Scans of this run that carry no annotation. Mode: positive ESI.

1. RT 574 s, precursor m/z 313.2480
77.8959 [1];
84.8944 [1];
99.0441 [39];
100.0477 [2];
101.0613 [1];
127.0391 [100];
128.0450 [3];
145.0482 [4];
145.1519 [1];
146.0755 [1];
153.0940 [1];
155.0899 [2];
157.1197 [1];
169.0415 [1];
183.1027 [38];
184.1039 [6];
185.1372 [1];
201.1113 [12];
230.1360 [1];
254.1466 [1];
255.1841 [1];
279.2360 [3];
297.2782 [1]

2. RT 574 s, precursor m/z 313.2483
71.0836 [2];
81.0378 [1];
84.9612 [2];
99.0438 [29];
127.0390 [100];
128.0426 [3];
145.0466 [2];
149.0618 [1];
152.0751 [1];
161.0914 [2];
163.0770 [2];
173.1350 [1];
183.1002 [31];
184.1039 [4];
185.1251 [2];
192.9124 [1];
201.1126 [6];
208.2275 [1]

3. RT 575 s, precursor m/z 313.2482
71.0834 [3];
76.0229 [1];
81.0324 [2];
83.0491 [2];
99.0439 [16];
121.0956 [1];
124.0878 [3];
127.0382 [100];
128.0394 [8];
128.0575 [2];
129.0555 [4];
132.0887 [1];
137.0928 [2];
143.0829 [2];
145.0920 [2];
153.0941 [1];
183.1016 [48];
183.1383 [2];
184.1038 [7];
185.1202 [4];
192.8494 [2];
201.1116 [4];
248.9007 [1];
266.9032 [2];
277.2511 [2];
283.2137 [3];
296.0289 [3];
310.9987 [2]

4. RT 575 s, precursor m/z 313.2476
93.0701 [2];
98.9086 [3];
98.9224 [2];
99.0440 [38];
101.0573 [2];
121.0650 [2];
127.0396 [100];
128.0440 [2];
129.0422 [6];
131.0874 [2];
133.0956 [2];
147.1152 [2];
149.0577 [2];
149.0990 [2];
153.0892 [2];
160.9627 [2];
163.0781 [4];
183.1028 [44];
201.1125 [13];
221.1173 [2];
226.1321 [2];
230.1315 [2];
243.2069 [2];
251.2269 [2];
273.1487 [3];
276.9764 [2];
279.2392 [4];
297.2466 [2]

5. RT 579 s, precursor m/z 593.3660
107.0497 [4];
107.0842 [19];
117.0698 [4];
121.0635 [3];
133.0650 [9];
135.0795 [14];
147.0812 [3];
149.0922 [5];
163.0755 [99];
163.1098 [13];
164.0785 [16];
191.1066 [7];
199.1106 [6];
203.1439 [11];
225.1299 [6];
243.1385 [6];
255.1380 [12];
267.1758 [11];
268.1765 [4];
285.1884 [6];
295.1696 [33];
296.1718 [5];
297.1473 [4];
313.1796 [100];
314.1833 [22];
337.1819 [4];
355.1875 [41];
356.1938 [11]

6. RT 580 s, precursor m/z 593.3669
107.0502 [4];
107.0848 [12];
133.0679 [8];
135.0808 [16];
145.0664 [4];
147.0807 [4];
149.0950 [5];
163.0756 [100];
163.1063 [11];
164.0790 [10];
191.1076 [6];
199.1132 [4];
203.1418 [6];
225.1296 [5];
243.1408 [4];
253.1248 [4];
253.1634 [4];
255.1408 [9];
267.1717 [9];
285.1826 [6];
295.1700 [34];
296.1743 [5];
313.1444 [6];
313.1802 [94];
314.1830 [19];
337.1827 [7];
355.1915 [42];
356.1930 [9]

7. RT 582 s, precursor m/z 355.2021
107.0848 [29];
109.1027 [4];
117.0941 [5];
135.0809 [31];
147.0779 [6];
149.0994 [11];
159.0800 [6];
163.0755 [100];
163.1143 [13];
164.0815 [16];
165.0937 [8];
197.0983 [4];
243.1443 [10];
253.1272 [8];
253.1605 [5];
255.1361 [7];
267.1765 [9];
271.1328 [7];
271.1580 [6];
272.1550 [4];
285.1870 [8];
295.1711 [33];
296.1686 [6];
313.1452 [6];
313.1810 [79];
314.1792 [11];
337.1837 [8];
338.3421 [5]

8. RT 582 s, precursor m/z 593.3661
107.0487 [7];
107.0851 [18];
133.0648 [9];
135.0795 [12];
137.0964 [4];
145.0663 [4];
147.0799 [4];
149.0959 [6];
163.0758 [100];
163.1107 [13];
164.0792 [8];
191.1056 [4];
199.1145 [4];
203.1443 [8];
225.1283 [5];
243.1409 [5];
253.1231 [3];
253.1657 [4];
255.1366 [11];
267.1741 [12];
285.1867 [4];
295.1703 [36];
296.1725 [5];
313.1806 [92];
314.1841 [17];
337.1839 [6];
355.1907 [45];
356.1929 [7]

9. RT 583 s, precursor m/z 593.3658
107.0485 [6];
107.0850 [15];
121.0623 [3];
133.0643 [8];
135.0806 [11];
145.0655 [3];
149.0961 [6];
159.0834 [3];
163.0755 [100];
163.1107 [14];
164.0796 [9];
191.1060 [4];
199.1122 [4];
203.1437 [10];
225.1282 [5];
243.1383 [4];
253.1218 [3];
255.1384 [11];
267.1749 [10];
271.1336 [3];
285.1859 [6];
295.1688 [35];
296.1745 [9];
313.1805 [94];
314.1845 [26];
337.1799 [8];
355.1901 [47];
356.1942 [10]

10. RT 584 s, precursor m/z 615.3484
105.0702 [2];
107.0489 [2];
119.0820 [2];
161.0943 [2];
161.1104 [2];
173.1012 [2];
211.1112 [2];
239.1733 [3];
249.1679 [2];
267.1756 [4];
283.1656 [2];
295.1697 [18];
295.2082 [2];
296.1707 [3];
313.1395 [2];
313.1790 [3];
314.1869 [2];
335.1619 [100];
335.2408 [2];
336.1666 [18];
337.1733 [4];
345.1982 [2];
353.1884 [2];
395.1845 [41];
396.1837 [5];
555.3055 [17];
556.3109 [8];
557.3224 [3]

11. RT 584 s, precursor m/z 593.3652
107.0486 [7];
107.0843 [18];
133.0642 [9];
135.0806 [20];
147.0802 [4];
149.0959 [8];
159.0790 [5];
163.0755 [100];
163.1113 [11];
164.0784 [11];
165.0893 [3];
191.1096 [6];
203.1432 [7];
225.1272 [5];
243.1396 [5];
253.1248 [5];
255.1379 [13];
267.1765 [13];
271.1340 [5];
285.1850 [8];
295.1696 [39];
296.1729 [11];
297.1497 [4];
313.1807 [98];
314.1839 [23];
337.1822 [7];
355.1909 [48];
356.1953 [10]

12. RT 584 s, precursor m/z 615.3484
107.0492 [2];
107.0880 [2];
131.0874 [1];
133.0635 [2];
145.0984 [2];
159.0804 [1];
225.1274 [2];
237.0760 [2];
239.1754 [2];
243.1365 [4];
249.1642 [2];
267.1773 [7];
295.1714 [13];
296.1732 [4];
297.1086 [1];
313.1752 [4];
335.1630 [100];
336.1634 [24];
336.2074 [2];
336.2167 [2];
337.1634 [3];
353.1738 [2];
395.1823 [54];
396.1837 [13];
483.3838 [2];
534.3389 [2];
555.3090 [19];
556.3071 [10]

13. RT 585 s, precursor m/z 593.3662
107.0490 [4];
107.0849 [16];
133.0652 [10];
135.0797 [10];
147.0808 [3];
149.0955 [5];
159.0809 [3];
163.0753 [100];
163.1109 [9];
164.0785 [9];
191.1072 [4];
199.1115 [3];
203.1442 [10];
225.1282 [5];
243.1396 [5];
253.1229 [4];
255.1395 [9];
267.1753 [9];
277.1576 [3];
285.1851 [6];
295.1690 [33];
296.1734 [9];
313.1427 [5];
313.1802 [87];
314.1837 [16];
337.1786 [5];
355.1902 [41];
356.1933 [8]

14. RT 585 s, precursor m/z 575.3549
107.0480 [5];
107.0849 [13];
117.0685 [3];
133.0645 [16];
135.0803 [14];
135.1048 [3];
147.0805 [4];
163.0754 [100];
163.1070 [8];
164.0806 [12];
191.1104 [3];
197.1316 [3];
199.1106 [6];
203.1422 [9];
225.1281 [7];
253.1228 [3];
253.1584 [4];
255.1381 [8];
267.1741 [11];
285.1852 [5];
295.1689 [42];
296.1732 [8];
313.1792 [97];
314.1835 [20];
337.1809 [8];
338.1857 [4];
355.1895 [39];
356.1964 [13]

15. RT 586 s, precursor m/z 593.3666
107.0483 [5];
107.0852 [16];
133.0640 [11];
135.0806 [12];
147.0798 [4];
149.0966 [4];
159.0805 [4];
163.0753 [100];
163.1114 [11];
164.0779 [9];
191.1073 [3];
199.1110 [4];
203.1416 [7];
225.1281 [6];
243.1389 [4];
253.1239 [3];
255.1380 [10];
267.1742 [10];
268.1756 [3];
271.1337 [4];
285.1849 [4];
295.1701 [32];
296.1723 [7];
313.1801 [82];
314.1818 [17];
337.1779 [7];
355.1888 [38];
356.1920 [9]

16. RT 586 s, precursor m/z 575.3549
107.0479 [4];
107.0850 [11];
133.0640 [8];
135.0807 [18];
147.0805 [4];
149.0950 [4];
163.0758 [86];
163.1104 [8];
164.0811 [9];
164.1166 [3];
191.1105 [4];
199.1109 [4];
203.1438 [8];
225.1242 [5];
243.1411 [3];
253.1249 [3];
255.1353 [8];
267.1732 [8];
271.1343 [3];
277.1601 [3];
285.1586 [3];
295.1708 [37];
296.1719 [5];
297.1555 [3];
313.1795 [100];
314.1818 [16];
355.1892 [42];
356.1924 [12]

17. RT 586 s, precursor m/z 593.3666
107.0488 [7];
107.0849 [13];
133.0645 [10];
135.0801 [14];
145.0657 [3];
147.0793 [4];
149.0957 [8];
159.0795 [3];
163.0756 [100];
163.1111 [10];
164.0796 [13];
191.1059 [4];
203.1419 [8];
225.1256 [5];
243.1385 [5];
253.1235 [5];
255.1366 [10];
267.1747 [13];
271.1330 [3];
277.1600 [4];
285.1848 [5];
295.1689 [32];
296.1725 [8];
313.1799 [97];
314.1814 [19];
337.1794 [7];
355.1901 [41];
356.1922 [11]

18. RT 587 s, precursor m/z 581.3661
107.0496 [8];
107.0853 [15];
117.0700 [4];
135.0800 [10];
163.0755 [100];
163.1109 [12];
164.0792 [9];
165.0859 [3];
191.1045 [6];
191.1433 [16];
199.1127 [4];
201.0923 [3];
225.1253 [4];
249.1651 [3];
253.1208 [5];
255.1385 [15];
267.1749 [13];
271.1328 [3];
277.1622 [4];
285.1448 [4];
285.1812 [6];
295.1695 [37];
296.1725 [10];
313.1801 [96];
314.1838 [22];
337.1807 [6];
355.1904 [53];
356.1926 [15]

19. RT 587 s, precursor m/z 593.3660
107.0495 [4];
107.0853 [15];
133.0645 [11];
135.0801 [16];
137.0970 [4];
147.0803 [4];
149.0962 [6];
159.0807 [4];
163.0757 [100];
163.1114 [12];
164.0792 [12];
191.1084 [4];
203.1436 [8];
225.1268 [5];
243.1385 [5];
253.1229 [5];
255.1374 [13];
267.1762 [10];
277.1564 [4];
285.1844 [6];
295.1692 [31];
296.1713 [6];
313.1418 [5];
313.1802 [91];
314.1837 [16];
337.1786 [7];
355.1907 [41];
356.1934 [9]

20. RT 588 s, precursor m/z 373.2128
119.0852 [4];
121.1011 [5];
137.0947 [5];
145.1008 [4];
147.0804 [6];
153.0914 [4];
159.0785 [8];
161.0936 [9];
163.0765 [8];
165.0889 [7];
171.0784 [5];
189.0915 [13];
199.1116 [5];
201.1269 [5];
211.1103 [5];
225.1275 [5];
227.1425 [8];
239.1817 [4];
253.1225 [8];
253.1595 [6];
267.1785 [11];
277.1611 [13];
285.1896 [10];
295.1697 [47];
296.1703 [15];
313.1812 [100];
314.1819 [19];
337.1828 [5]

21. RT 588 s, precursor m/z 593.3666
107.0486 [7];
107.0854 [17];
117.0693 [4];
133.0635 [10];
135.0801 [15];
149.0958 [6];
159.0806 [4];
163.0757 [100];
163.1122 [9];
164.0787 [11];
191.1068 [3];
199.1139 [5];
203.1438 [9];
225.1298 [6];
243.1374 [4];
253.1221 [5];
255.1381 [10];
267.1740 [13];
271.1324 [4];
285.1829 [6];
295.1697 [35];
296.1723 [5];
313.1471 [6];
313.1802 [96];
314.1836 [19];
337.1817 [7];
355.1907 [44];
356.1939 [10]

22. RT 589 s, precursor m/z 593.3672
107.0489 [5];
107.0853 [16];
133.0643 [11];
135.0801 [15];
147.0796 [5];
149.0961 [6];
159.0808 [3];
163.0760 [100];
163.1091 [9];
164.0792 [10];
191.1060 [5];
199.1127 [3];
203.1433 [8];
225.1288 [6];
243.1377 [4];
253.1222 [4];
255.1388 [9];
267.1751 [9];
277.1590 [4];
285.1840 [8];
295.1696 [34];
296.1733 [7];
313.1419 [4];
313.1805 [90];
314.1835 [21];
337.1797 [7];
355.1904 [44];
356.1937 [10]

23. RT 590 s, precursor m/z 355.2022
91.0526 [4];
107.0853 [17];
135.0797 [25];
149.0982 [11];
159.0802 [4];
163.0754 [100];
163.1090 [10];
164.0786 [11];
177.0914 [5];
191.1091 [5];
199.1142 [6];
225.1271 [11];
243.1393 [13];
244.1451 [5];
253.1237 [11];
253.1589 [8];
255.1393 [5];
267.1739 [14];
271.1340 [7];
277.1587 [5];
285.1823 [7];
295.1694 [30];
296.1724 [8];
313.1417 [9];
313.1804 [76];
314.1825 [14];
337.1797 [8];
338.1887 [5]

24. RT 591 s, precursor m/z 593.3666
107.0486 [7];
107.0851 [17];
117.0691 [4];
133.0638 [13];
135.0804 [16];
147.0809 [4];
149.0962 [7];
163.0755 [100];
163.1117 [11];
164.0787 [13];
191.1081 [6];
199.1125 [4];
203.1421 [9];
225.1284 [5];
243.1400 [4];
253.1215 [5];
255.1386 [10];
267.1751 [13];
277.1597 [4];
285.1846 [8];
295.1694 [32];
296.1726 [8];
313.1413 [5];
313.1797 [93];
314.1828 [20];
337.1794 [6];
355.1899 [46];
356.1933 [10]

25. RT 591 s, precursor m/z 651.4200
75.1018 [21];
89.0656 [22];
107.0858 [14];
126.0542 [13];
163.0697 [23];
165.0847 [15];
210.9615 [13];
217.1973 [12];
224.9617 [14];
232.8716 [12];
235.7898 [12];
250.1817 [13];
268.1808 [12];
279.1806 [16];
284.7249 [13];
295.0098 [12];
295.1595 [23];
297.1579 [15];
301.1945 [12];
311.2895 [12];
313.1801 [100];
334.8279 [12];
355.1895 [29];
357.1888 [15];
363.2593 [12];
381.1722 [12];
381.2886 [12];
409.3845 [18]

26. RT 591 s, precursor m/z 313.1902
99.0441 [17];
105.0691 [17];
107.0835 [50];
109.0991 [20];
123.0769 [15];
127.0384 [14];
135.0812 [100];
137.0984 [30];
149.0974 [20];
151.1038 [17];
157.0985 [18];
163.0751 [79];
164.0874 [23];
173.0975 [23];
181.1001 [16];
201.0919 [25];
201.1285 [27];
211.1441 [18];
225.1269 [17];
243.1371 [17];
253.1176 [17];
254.1495 [16];
271.1679 [19];
272.2859 [14];
285.1816 [16];
295.1721 [56];
295.2058 [14];
296.1667 [25]

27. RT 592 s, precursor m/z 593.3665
107.0476 [5];
107.0847 [14];
117.0692 [3];
133.0646 [13];
135.0809 [16];
147.0803 [4];
149.0959 [6];
159.0793 [4];
163.0756 [100];
163.1111 [11];
164.0787 [11];
191.1079 [5];
199.1138 [4];
203.1437 [11];
225.1272 [6];
243.1373 [5];
253.1229 [4];
255.1376 [10];
267.1745 [11];
277.1589 [5];
285.1853 [6];
295.1692 [35];
296.1728 [6];
313.1806 [89];
314.1832 [22];
337.1814 [6];
355.1902 [44];
356.1943 [11]

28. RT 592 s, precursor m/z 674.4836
83.0506 [3];
219.1814 [6];
267.1253 [29];
323.1852 [64];
324.1913 [12];
379.2466 [7];
415.1751 [5];
416.1745 [3];
433.1848 [39];
433.2580 [3];
434.1851 [6];
471.2362 [16];
489.2484 [60];
490.2502 [14];
527.3015 [30];
528.3024 [9];
545.3107 [100];
545.3956 [3];
546.3163 [30];
547.3170 [3];
583.3581 [6];
584.3696 [2];
601.3715 [19];
602.3724 [9];
603.3864 [2];
615.3352 [7];
616.3439 [2];
657.4345 [4]

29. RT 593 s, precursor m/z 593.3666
107.0490 [7];
107.0848 [14];
133.0650 [12];
135.0802 [16];
147.0804 [5];
149.0957 [7];
159.0807 [4];
163.0756 [100];
163.1111 [10];
164.0788 [10];
191.1070 [5];
199.1125 [4];
203.1431 [10];
225.1279 [5];
243.1378 [6];
253.1216 [4];
255.1376 [10];
267.1738 [11];
271.1339 [4];
277.1572 [4];
285.1858 [6];
295.1694 [35];
296.1729 [7];
313.1805 [94];
314.1828 [19];
337.1786 [8];
355.1907 [47];
356.1934 [11]

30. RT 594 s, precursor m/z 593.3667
107.0477 [5];
107.0852 [15];
133.0644 [11];
135.0809 [14];
147.0806 [5];
149.0953 [6];
159.0802 [3];
163.0757 [100];
163.1116 [11];
164.0778 [9];
191.1060 [5];
199.1107 [3];
203.1437 [9];
225.1270 [5];
243.1385 [5];
253.1228 [5];
255.1391 [8];
267.1754 [10];
277.1589 [3];
285.1843 [6];
295.1689 [34];
296.1724 [7];
313.1460 [5];
313.1803 [92];
314.1838 [19];
337.1785 [6];
355.1910 [45];
356.1942 [10]

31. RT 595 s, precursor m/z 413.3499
113.1326 [2];
136.1119 [5];
150.0919 [1];
155.1075 [5];
164.1072 [7];
168.1018 [2];
171.0659 [1];
182.1190 [9];
185.1523 [2];
192.1036 [1];
200.1284 [3];
208.0949 [3];
210.1127 [100];
211.1152 [12];
212.1146 [2];
226.1119 [2];
228.1237 [53];
228.1561 [4];
229.1280 [7];
266.1745 [66];
267.1742 [8];
284.1872 [21];
285.1874 [4];
322.2338 [5];
353.2640 [5];
396.3123 [14];
397.3132 [5];
411.4023 [2]

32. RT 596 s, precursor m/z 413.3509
71.0884 [3];
95.0861 [1];
113.1313 [1];
136.1121 [9];
137.1132 [1];
150.0913 [2];
155.1082 [3];
164.1059 [10];
182.1159 [13];
183.1214 [3];
192.1077 [1];
200.1274 [5];
201.1321 [2];
208.0985 [1];
210.1130 [100];
211.1151 [10];
228.1230 [71];
229.1270 [10];
266.1756 [67];
267.1786 [10];
282.1633 [1];
284.1847 [20];
285.1909 [3];
322.2381 [6];
353.2712 [1];
371.2032 [2];
396.3129 [15];
397.3123 [3]

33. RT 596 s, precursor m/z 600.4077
121.1006 [2];
147.0811 [2];
159.0804 [4];
161.0959 [3];
163.1107 [3];
183.1195 [5];
189.0898 [6];
193.1591 [32];
194.1620 [6];
199.1104 [3];
211.1129 [2];
225.1260 [3];
227.1429 [3];
249.1609 [3];
253.1239 [4];
267.1774 [10];
268.1807 [2];
277.1588 [12];
285.1863 [3];
295.1691 [100];
296.1733 [20];
313.1802 [88];
314.1840 [19];
315.1832 [3];
337.1807 [7];
355.1927 [8];
373.2020 [34];
374.2059 [7]

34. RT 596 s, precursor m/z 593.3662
107.0489 [6];
107.0853 [17];
117.0682 [4];
133.0648 [10];
135.0799 [14];
147.0812 [3];
149.0956 [4];
163.0752 [100];
163.1098 [13];
164.0788 [9];
191.1075 [3];
199.1129 [4];
203.1430 [8];
225.1260 [6];
253.1235 [5];
255.1352 [6];
267.1756 [8];
271.1343 [3];
277.1581 [3];
285.1821 [7];
295.1694 [32];
296.1727 [8];
313.1436 [5];
313.1806 [82];
314.1849 [18];
337.1814 [7];
355.1905 [44];
356.1945 [11]

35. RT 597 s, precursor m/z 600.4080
95.0485 [3];
121.0980 [3];
137.0988 [2];
159.0776 [4];
161.0962 [4];
183.1161 [3];
187.1075 [3];
189.0909 [8];
193.1586 [35];
194.1635 [5];
211.1118 [3];
227.1394 [2];
249.1653 [3];
253.1244 [5];
265.1610 [3];
267.1779 [8];
277.1620 [14];
278.1594 [2];
285.1859 [5];
295.1700 [100];
296.1727 [24];
313.1797 [81];
314.1844 [15];
337.1791 [9];
355.1900 [10];
356.1960 [4];
373.2010 [34];
374.2039 [10]

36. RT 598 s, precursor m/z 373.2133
121.0991 [4];
135.0801 [3];
147.0789 [3];
159.0781 [6];
161.0963 [12];
163.1107 [3];
173.0968 [3];
187.1123 [6];
189.0912 [16];
190.0960 [3];
199.1116 [6];
211.1125 [4];
225.1320 [5];
227.1417 [6];
239.1053 [3];
253.1245 [6];
267.1751 [10];
268.1759 [4];
271.1317 [3];
277.1595 [8];
283.1698 [3];
285.1880 [8];
295.1681 [51];
296.1767 [11];
313.1790 [100];
314.1819 [22];
337.1792 [5];
355.1913 [6]

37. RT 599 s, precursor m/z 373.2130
121.1005 [3];
143.0838 [3];
147.0807 [3];
159.0824 [5];
161.0976 [9];
162.1010 [3];
183.1201 [3];
187.1105 [6];
189.0905 [16];
199.1113 [7];
201.1267 [6];
225.1274 [4];
227.1377 [3];
239.1112 [4];
249.1602 [4];
253.1232 [8];
267.1722 [10];
271.1338 [4];
277.1603 [4];
283.1701 [4];
285.1808 [6];
295.1702 [50];
296.1748 [8];
313.1813 [100];
314.1828 [25];
315.1860 [3];
337.1814 [6];
355.1920 [6]

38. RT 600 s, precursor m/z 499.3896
148.1201 [1];
208.1326 [1];
218.1169 [1];
234.1130 [5];
236.1295 [36];
237.1290 [5];
252.1220 [7];
253.1273 [2];
254.1406 [46];
255.1411 [7];
264.1975 [1];
272.1489 [2];
292.1886 [3];
308.1874 [6];
310.2017 [100];
311.2019 [23];
312.2076 [3];
353.2009 [2];
364.2457 [2];
366.2642 [1];
370.2155 [2];
420.3219 [2];
421.3224 [1];
422.3247 [12];
423.3351 [5];
480.3315 [1];
482.3465 [7];
483.3492 [2]

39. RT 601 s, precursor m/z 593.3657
107.0490 [6];
107.0846 [14];
117.0700 [4];
133.0655 [14];
135.0800 [12];
137.0956 [3];
147.0797 [5];
149.0975 [5];
163.0754 [100];
163.1124 [9];
164.0806 [9];
191.1079 [4];
199.1108 [3];
203.1438 [7];
225.1269 [4];
243.1374 [5];
253.1197 [4];
255.1415 [10];
267.1740 [9];
285.1840 [5];
295.1693 [33];
296.1737 [9];
313.1459 [7];
313.1796 [92];
314.1832 [24];
337.1823 [6];
355.1914 [47];
356.1946 [10]

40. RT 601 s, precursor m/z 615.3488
107.0476 [2];
133.0645 [3];
135.0847 [2];
145.0968 [2];
171.0829 [1];
203.1460 [2];
225.1184 [1];
239.0891 [2];
243.1342 [3];
256.1424 [2];
267.1739 [3];
277.1599 [3];
278.1603 [1];
295.1688 [11];
296.1792 [5];
313.1800 [8];
314.1808 [3];
335.1615 [100];
336.1637 [22];
337.1691 [2];
353.1680 [4];
353.2232 [1];
393.1656 [2];
395.1820 [47];
396.1896 [12];
555.3104 [10];
555.3942 [2];
556.3046 [6]

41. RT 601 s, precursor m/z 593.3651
107.0487 [8];
107.0848 [16];
133.0641 [13];
135.0811 [18];
137.0962 [4];
147.0790 [4];
149.0963 [4];
159.0805 [3];
163.0760 [100];
163.1119 [10];
164.0799 [11];
199.1113 [4];
203.1430 [8];
225.1285 [6];
243.1379 [4];
253.1216 [4];
255.1392 [7];
267.1762 [11];
285.1849 [5];
295.1352 [4];
295.1688 [31];
296.1737 [8];
313.1805 [85];
313.2266 [4];
314.1860 [16];
337.1798 [8];
355.1892 [45];
356.1928 [11]

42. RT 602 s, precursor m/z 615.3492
107.0470 [2];
121.0992 [2];
135.0867 [2];
137.0973 [1];
147.1221 [2];
203.1458 [4];
239.0940 [1];
243.1310 [2];
267.1736 [9];
282.2533 [1];
295.1702 [11];
296.1708 [2];
297.1014 [1];
313.1793 [6];
314.1837 [3];
335.1615 [100];
335.2159 [4];
336.1659 [18];
336.2148 [3];
336.2238 [2];
337.1686 [2];
353.1700 [3];
393.1694 [2];
395.1835 [53];
396.1904 [10];
555.3060 [10];
556.3108 [5];
557.3107 [1]

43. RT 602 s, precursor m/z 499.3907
163.1109 [1];
190.1195 [3];
208.1296 [2];
218.1185 [2];
234.1099 [3];
236.1281 [36];
237.1337 [7];
252.1211 [4];
253.1305 [1];
254.1394 [46];
255.1404 [4];
292.1900 [3];
308.1852 [5];
309.1866 [3];
310.2009 [100];
311.2035 [20];
312.2026 [1];
353.1958 [2];
366.2628 [3];
421.3141 [1];
422.3244 [9];
423.3287 [3];
482.3437 [7];
483.3652 [2]

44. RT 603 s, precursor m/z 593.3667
107.0477 [6];
107.0855 [13];
117.0706 [6];
133.0645 [14];
135.0796 [15];
147.0796 [5];
149.0950 [5];
159.0834 [3];
163.0759 [100];
163.1114 [13];
164.0794 [11];
191.1078 [3];
199.1103 [5];
203.1425 [8];
225.1289 [6];
253.1231 [5];
255.1381 [11];
267.1728 [10];
271.1341 [3];
277.1591 [3];
285.1823 [5];
295.1687 [35];
296.1719 [8];
313.1792 [91];
314.1829 [19];
337.1801 [8];
355.1906 [47];
356.1950 [12]

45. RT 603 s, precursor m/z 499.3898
83.0232 [1];
190.1211 [2];
208.1364 [2];
218.1174 [1];
234.1129 [2];
236.1292 [46];
236.1703 [1];
237.1326 [5];
252.1227 [4];
254.1388 [37];
255.1435 [6];
264.2000 [1];
272.1452 [1];
292.1905 [3];
308.1883 [2];
310.2018 [100];
310.2530 [1];
311.2071 [18];
312.2140 [2];
352.2116 [1];
366.2601 [5];
367.2654 [2];
371.2230 [1];
422.3260 [11];
423.3288 [2];
482.3469 [6];
483.3441 [2]

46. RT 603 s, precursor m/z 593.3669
107.0474 [6];
107.0845 [15];
133.0648 [14];
135.0792 [12];
137.0950 [4];
145.0631 [3];
147.0808 [3];
149.0957 [8];
159.0781 [3];
163.0759 [100];
163.1111 [7];
164.0790 [10];
199.1117 [4];
203.1446 [8];
225.1283 [6];
243.1385 [4];
255.1384 [9];
267.1728 [9];
271.1344 [4];
277.1576 [4];
285.1860 [7];
295.1698 [36];
296.1731 [9];
313.1801 [84];
314.1843 [17];
337.1800 [7];
355.1904 [45];
356.1943 [12]

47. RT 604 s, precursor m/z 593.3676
107.0470 [6];
107.0853 [15];
133.0661 [10];
135.0794 [16];
149.0958 [5];
163.0749 [99];
163.1110 [13];
164.0779 [11];
165.0894 [4];
199.1112 [5];
203.1438 [10];
225.1268 [7];
243.1401 [5];
253.1241 [4];
255.1364 [9];
267.1744 [14];
271.1320 [4];
277.1603 [4];
285.1833 [6];
295.1362 [3];
295.1692 [38];
296.1707 [6];
297.1474 [4];
313.1801 [100];
314.1823 [17];
337.1778 [6];
355.1903 [50];
356.1915 [10]

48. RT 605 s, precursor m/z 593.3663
107.0478 [7];
107.0855 [15];
109.0984 [3];
133.0643 [15];
135.0818 [9];
145.0665 [4];
147.0817 [6];
163.0758 [100];
163.1122 [10];
164.0792 [11];
203.1418 [8];
211.1112 [3];
225.1276 [5];
243.1376 [4];
253.1255 [6];
255.1402 [10];
267.1740 [10];
268.1789 [3];
271.1288 [4];
277.1570 [4];
285.1866 [6];
295.1692 [31];
296.1719 [10];
313.1798 [90];
314.1849 [24];
337.1783 [7];
355.1905 [48];
356.1927 [9]

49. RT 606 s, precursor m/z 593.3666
107.0497 [5];
107.0848 [15];
133.0644 [12];
133.0862 [3];
135.0806 [12];
147.0811 [3];
149.0959 [4];
163.0757 [100];
163.1103 [7];
164.0796 [12];
191.1068 [3];
199.1111 [4];
203.1439 [10];
204.1457 [4];
225.1285 [7];
253.1208 [5];
255.1389 [12];
267.1748 [10];
268.1752 [5];
277.1573 [5];
285.1859 [7];
295.1703 [33];
296.1717 [5];
313.1793 [91];
314.1842 [18];
337.1786 [8];
355.1890 [39];
356.1940 [12]

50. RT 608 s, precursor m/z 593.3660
107.0483 [6];
107.0843 [15];
133.0647 [12];
135.0809 [15];
145.0646 [5];
147.0806 [4];
149.0956 [6];
163.0755 [100];
163.1105 [10];
164.0777 [9];
191.1073 [4];
199.1107 [3];
203.1445 [12];
225.1256 [5];
243.1397 [5];
255.1361 [9];
267.1742 [8];
271.1346 [3];
277.1588 [3];
285.1854 [4];
295.1706 [30];
296.1721 [7];
297.1474 [3];
313.1801 [91];
314.1836 [19];
337.1805 [6];
355.1899 [45];
356.1920 [12]

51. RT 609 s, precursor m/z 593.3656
107.0494 [7];
107.0852 [14];
133.0651 [11];
135.0795 [14];
147.0793 [5];
149.0940 [5];
159.0810 [4];
163.0754 [100];
163.1111 [10];
164.0795 [8];
191.1053 [6];
199.1139 [4];
203.1432 [13];
225.1278 [6];
243.1392 [5];
253.1245 [4];
255.1400 [10];
267.1732 [11];
277.1613 [4];
285.1863 [6];
295.1693 [39];
296.1721 [7];
313.1419 [4];
313.1805 [95];
314.1827 [18];
337.1784 [8];
355.1908 [54];
356.1928 [11]

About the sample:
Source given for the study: eudicotyledons
Acquired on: Maxis II q-TOF
Study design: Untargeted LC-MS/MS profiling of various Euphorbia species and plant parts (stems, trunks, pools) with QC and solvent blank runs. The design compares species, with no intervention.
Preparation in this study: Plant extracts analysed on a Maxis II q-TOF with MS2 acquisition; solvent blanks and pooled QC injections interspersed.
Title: Various plant parts
